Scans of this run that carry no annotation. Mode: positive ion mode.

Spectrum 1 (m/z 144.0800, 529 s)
```text
72.033,45;
98.125,129;
112.106,389;
115.116,67;
117.138,161;
126.139,215;
127.094,1000
```

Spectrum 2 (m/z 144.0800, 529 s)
```text
98.129,170;
101.061,52;
112.116,360;
116.041,105;
127.071,1000
```

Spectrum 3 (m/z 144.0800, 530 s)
```text
84.064,116;
117.140,235;
126.055,141;
127.126,1000
```

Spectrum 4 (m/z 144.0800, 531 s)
```text
84.055,82;
85.093,41;
88.104,51;
99.022,230;
112.103,211;
126.110,107;
127.061,1000
```

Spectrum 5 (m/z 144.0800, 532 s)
```text
84.111,85;
99.094,267;
112.076,339;
116.059,70;
127.034,1000
```

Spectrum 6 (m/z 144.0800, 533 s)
```text
98.124,233;
99.073,191;
100.989,72;
111.146,44;
112.042,300;
116.143,69;
117.092,167;
126.056,199;
127.118,1000
```

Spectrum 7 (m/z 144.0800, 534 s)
```text
112.117,230;
127.042,1000
```

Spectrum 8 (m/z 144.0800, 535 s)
```text
85.041,55;
99.087,465;
101.018,56;
102.096,48;
112.060,315;
112.973,53;
114.892,43;
117.098,149;
126.143,98;
127.147,1000
```

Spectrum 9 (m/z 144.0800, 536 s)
```text
84.091,140;
99.033,332;
101.037,93;
102.014,42;
111.111,80;
112.096,527;
117.118,123;
126.114,158;
127.048,1000
```

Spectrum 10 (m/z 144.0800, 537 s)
```text
98.114,186;
99.039,223;
101.017,56;
102.122,48;
112.140,232;
126.137,132;
127.062,1000
```

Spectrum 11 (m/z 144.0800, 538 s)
```text
98.096,197;
99.077,344;
100.975,55;
111.134,43;
126.026,149;
127.042,1000
```

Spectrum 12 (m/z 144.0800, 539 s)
```text
85.075,47;
88.039,40;
98.126,212;
99.080,239;
101.042,69;
112.107,343;
117.138,65;
127.058,1000
```

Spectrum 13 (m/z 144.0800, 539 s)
```text
84.095,128;
85.028,41;
99.079,357;
102.125,44;
112.110,322;
126.112,101;
127.057,1000
```

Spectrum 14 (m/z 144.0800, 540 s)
```text
84.077,83;
85.090,41;
99.134,316;
100.989,68;
112.100,440;
116.097,75;
117.147,61;
126.132,110;
127.068,1000
```

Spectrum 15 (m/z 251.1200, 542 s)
```text
190.986,57;
205.006,86;
219.006,238;
222.994,1000;
233.144,137;
236.957,42
```

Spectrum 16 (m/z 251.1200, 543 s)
```text
191.017,42;
204.961,84;
207.042,48;
218.988,232;
223.015,1000;
233.116,135
```

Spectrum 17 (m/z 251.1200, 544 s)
```text
191.001,42;
204.987,76;
207.082,49;
209.103,41;
219.017,207;
223.004,1000;
233.075,105
```

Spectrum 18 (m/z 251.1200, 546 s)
```text
191.057,55;
204.983,79;
207.092,46;
209.042,50;
218.980,224;
223.021,1000;
233.080,114
```

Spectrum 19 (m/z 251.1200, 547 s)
```text
191.118,54;
205.062,88;
207.088,43;
219.008,225;
223.060,1000;
233.176,108
```

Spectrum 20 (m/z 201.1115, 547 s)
```text
111.054,260;
129.044,900;
146.978,66;
155.070,79;
169.047,101;
173.017,55;
183.066,1000
```

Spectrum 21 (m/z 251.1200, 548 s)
```text
191.006,43;
204.945,111;
207.060,57;
218.975,236;
222.950,1000;
233.087,91
```

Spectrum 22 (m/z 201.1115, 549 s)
```text
101.132,48;
111.085,265;
129.100,862;
147.095,64;
155.123,58;
169.043,69;
173.114,41;
183.077,1000
```

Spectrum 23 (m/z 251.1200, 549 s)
```text
190.998,52;
205.007,76;
207.033,54;
219.002,229;
223.014,1000;
233.069,124
```

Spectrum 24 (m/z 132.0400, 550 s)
```text
86.105,866;
87.018,81;
88.011,124;
88.991,1000;
99.957,81;
104.065,46;
105.133,53;
114.063,44
```

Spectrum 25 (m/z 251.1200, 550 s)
```text
191.017,54;
205.078,76;
207.031,54;
219.014,229;
223.001,1000;
233.055,117
```

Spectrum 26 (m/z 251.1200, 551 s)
```text
191.057,49;
204.965,86;
206.993,55;
209.099,44;
219.007,216;
223.033,1000;
233.118,135
```

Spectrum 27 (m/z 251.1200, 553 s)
```text
204.934,94;
207.035,51;
209.066,42;
219.035,213;
223.012,1000;
233.126,131
```

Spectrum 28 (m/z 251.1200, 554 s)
```text
205.027,109;
207.026,53;
219.034,228;
223.030,1000;
233.130,128
```

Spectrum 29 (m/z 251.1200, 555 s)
```text
205.001,120;
207.014,50;
218.996,180;
222.999,1000;
233.101,138
```

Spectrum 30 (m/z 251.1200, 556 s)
```text
190.989,51;
204.990,121;
207.128,41;
219.008,191;
223.008,1000;
233.097,116
```

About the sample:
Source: Homo sapiens
MS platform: LTQ Orbitrap Velos (Thermo Scientific)
Run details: material: maternal plasma
Dataset: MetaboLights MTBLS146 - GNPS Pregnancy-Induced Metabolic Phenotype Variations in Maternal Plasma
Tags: Homo sapiens
MassIVE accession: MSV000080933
